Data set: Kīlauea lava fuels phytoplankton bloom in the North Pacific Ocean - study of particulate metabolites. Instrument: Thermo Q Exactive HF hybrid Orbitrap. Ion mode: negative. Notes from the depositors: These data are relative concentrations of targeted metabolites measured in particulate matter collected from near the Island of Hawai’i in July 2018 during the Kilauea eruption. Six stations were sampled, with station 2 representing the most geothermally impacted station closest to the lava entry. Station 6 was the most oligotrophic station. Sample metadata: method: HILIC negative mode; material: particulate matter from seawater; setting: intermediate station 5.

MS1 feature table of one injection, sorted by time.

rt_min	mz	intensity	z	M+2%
6.35	325.185	7.8e4	-	-
6.38	140.965	8.1e4	-	-
6.39	283.629	8.8e4	-	-
6.39	61.011	8.1e4	-	-
6.43	227.745	1.1e5	-	-
6.43	60.974	1.1e5	-	-
6.43	61.010	9.6e4	-	-
6.43	226.108	8.0e4	-	-
6.44	60.975	1.2e5	-	-
6.44	156.996	8.1e4	-	-
6.44	72.992	7.8e4	-	-
6.46	95.983	2.6e5	-	-
6.46	135.030	1.4e5	-	-
6.46	126.904	5.7e4	-	-
6.49	346.924	2.2e5	-	-
6.50	96.984	1.2e5	-	-
6.50	116.949	6.5e4	-	-
6.52	96.976	3.2e5	-	-
6.52	117.040	8.6e4	-	-
6.55	61.001	3.3e5	-	-
6.55	60.869	3.2e5	-	-
6.55	281.249	7.0e4	-	-
6.55	140.071	6.7e4	-	-
6.55	212.872	6.5e4	-	-
6.57	107.035	3.2e5	-	-
6.58	214.081	2.8e5	-	-
6.60	109.040	1.7e5	-	-
6.60	227.743	1.3e5	-	-
6.61	140.985	1.4e5	-	-
6.61	128.034	5.7e4	-	-
6.63	280.265	8.4e4	-	-
6.64	61.009	1.4e5	-	-
6.64	61.008	1.1e5	-	-
6.64	233.154	8.0e4	-	-
6.64	61.009	8.0e4	-	-
6.64	224.045	4.6e4	-	-
6.66	140.985	2.1e5	-	-
6.67	61.016	1.3e5	-	-
6.67	156.066	7.1e4	-	-
6.69	61.027	1.9e5	-	-
6.69	226.083	9.1e4	-	-
6.69	226.108	7.5e4	-	-
6.72	60.973	1.4e5	-	-
6.72	157.012	6.3e4	-	-
6.73	140.985	2.5e5	-	-
6.73	133.984	7.2e4	-	-
6.75	115.039	7.0e4	-	-
6.76	148.112	8.8e4	-	-
6.78	60.869	3.3e5	-	-
6.78	212.873	5.0e4	-	-
6.78	239.113	4.7e4	-	-
6.79	152.001	1.3e5	-	-
6.81	132.056	1.3e5	-	-
6.83	261.109	8.7e4	-	-
6.84	61.017	1.0e5	-	-
6.87	240.871	8.2e4	-	-
6.89	60.869	3.4e5	-	-
6.89	377.142	5.3e4	-	-
6.89	156.996	5.3e4	-	-
6.93	169.017	9.8e4	-	-
6.93	184.007	9.2e4	-	-
6.93	101.023	6.1e4	-	-
6.93	116.949	5.6e4	-	-
6.95	103.039	1.7e5	-	-
6.95	117.055	5.9e4	-	-
6.95	189.103	5.0e4	-	-
6.96	227.743	1.0e5	-	-
6.96	338.910	8.7e4	-	-
6.98	61.036	1.7e5	-	-
6.99	106.040	2.9e5	-	-
6.99	238.109	7.1e4	-	-
7.03	148.112	6.4e4	-	-
7.06	173.957	2.8e5	-	-
7.06	138.019	8.9e4	-	-
7.07	210.932	9.1e4	-	-
7.07	311.169	8.5e4	-	-
7.09	192.911	1.3e5	-	-
7.09	348.870	8.4e4	-	-
7.10	84.008	9.2e4	-	-
7.10	152.970	8.6e4	-	-
7.10	117.091	7.6e4	-	-
7.12	60.869	3.3e5	-	-
7.12	135.944	3.0e5	-	-
7.12	473.283	8.5e4	-	-
7.12	211.282	8.4e4	-	-
7.12	325.185	6.3e4	-	-
7.13	117.928	3.0e5	-	-
7.13	107.035	2.5e5	-	-
7.13	132.056	1.3e5	-	-
7.13	292.892	1.3e5	-	-
7.13	225.088	1.0e5	-	-
7.13	112.998	4.5e4	-	-
7.15	174.954	2.3e5	-	-
7.15	155.946	1.7e5	-	-
7.15	124.990	8.7e4	-	-
7.15	310.903	7.7e4	-	-
7.15	126.904	4.8e4	-	-
7.18	60.957	1.6e5	-	-
7.18	107.933	7.9e4	-	-
7.18	196.903	7.8e4	-	-
7.18	87.008	7.8e4	-	-
7.20	127.896	6.2e4	-	-
7.20	95.975	6.1e4	-	-
7.21	214.080	3.2e5	-	-
7.21	233.155	7.2e4	-	-
7.21	136.957	4.8e4	-	-
7.23	156.943	1.2e5	-	-
7.24	148.112	9.6e4	-	-
7.24	338.910	7.1e4	-	-
7.27	256.086	1.3e5	-	-
7.27	428.837	7.2e4	-	-
7.29	227.742	1.1e5	-	-
7.29	215.129	1.0e5	-	-
7.29	190.974	8.6e4	-	-
7.30	180.052	3.0e5	-	-
7.30	161.045	1.1e5	-	-
7.30	411.090	9.3e4	-	-
7.30	137.027	7.8e4	-	-
7.30	167.053	5.8e4	-	-
7.30	136.936	5.2e4	-	-
7.32	102.988	1.4e5	-	-
7.32	199.170	7.2e4	-	-
7.32	101.023	6.9e4	-	-
7.32	162.077	5.6e4	-	-
7.33	140.965	8.5e4	-	-
7.35	138.030	1.5e5	-	-
7.35	235.121	1.0e5	-	-
7.35	192.911	7.1e4	-	-
7.35	107.933	6.9e4	-	-
7.36	164.035	1.9e5	-	-
7.36	159.077	1.2e5	-	-
7.36	238.109	8.2e4	-	-
7.36	343.064	7.7e4	-	-
7.38	107.035	1.9e5	-	-
7.38	160.061	1.4e5	-	-
7.38	140.071	7.7e4	-	-
7.41	129.091	6.2e4	-	-
7.42	214.080	2.9e5	-	-
7.42	135.029	9.3e4	-	-
7.42	170.082	8.7e4	-	-
7.42	157.012	6.3e4	-	-
7.42	226.108	6.0e4	-	-
7.44	117.091	9.0e4	-	-
7.44	280.265	8.7e4	-	-
7.44	426.840	8.5e4	-	-
7.45	78.966	1.7e5	-	-
7.47	61.002	3.3e5	-	-
7.47	88.039	8.4e4	-	-
7.47	129.001	7.5e4	-	-
7.48	108.986	1.3e5	-	-
7.48	116.949	8.5e4	-	-
7.48	175.061	7.5e4	-	-
7.50	95.983	3.1e5	-	-
7.50	106.980	1.9e5	-	-
7.50	60.973	1.2e5	-	-
7.50	148.043	7.7e4	-	-
7.51	128.993	1.8e5	-	-
7.51	212.018	7.8e4	-	-
7.51	115.039	7.5e4	-	-
7.51	206.163	6.8e4	-	-
7.53	60.967	1.4e5	-	-
7.53	60.975	9.6e4	-	-
7.54	107.933	7.1e4	-	-
7.56	302.001	2.5e5	-	-
7.56	109.040	2.3e5	-	-
7.56	125.899	1.7e5	-	-
7.56	184.007	7.8e4	-	-
7.57	211.282	6.9e4	-	-
7.59	61.009	1.3e5	-	-
7.59	135.960	5.7e4	-	-
7.60	214.081	2.6e5	-	-
7.62	227.740	1.3e5	-	-
7.62	266.090	9.6e4	-	-
7.63	117.091	8.9e4	-	-
7.65	60.947	2.3e5	-	-
7.65	61.036	2.1e5	-	-
7.65	268.071	2.0e5	-	-
7.65	77.968	2.0e5	-	-
7.66	61.010	1.5e5	-	-
7.66	60.974	9.7e4	-	-
7.68	60.957	2.1e5	-	-
7.68	192.911	1.6e5	-	-
7.68	292.892	9.0e4	-	-
7.70	61.008	1.2e5	-	-
7.71	428.838	7.7e4	-	-
7.73	109.005	2.2e5	-	-
7.73	348.870	1.3e5	-	-
7.74	84.008	1.1e5	-	-
7.76	232.925	1.9e5	-	-
7.76	199.170	1.0e5	-	-
7.76	127.896	8.1e4	-	-
7.76	95.975	5.7e4	-	-
7.77	60.869	3.4e5	-	-
7.77	267.074	2.6e5	-	-
7.79	155.001	1.6e5	-	-
7.80	92.049	2.0e5	-	-
7.80	208.934	1.9e5	-	-
7.80	107.933	1.0e5	-	-
7.80	98.024	7.8e4	-	-
7.82	91.021	1.9e5	-	-
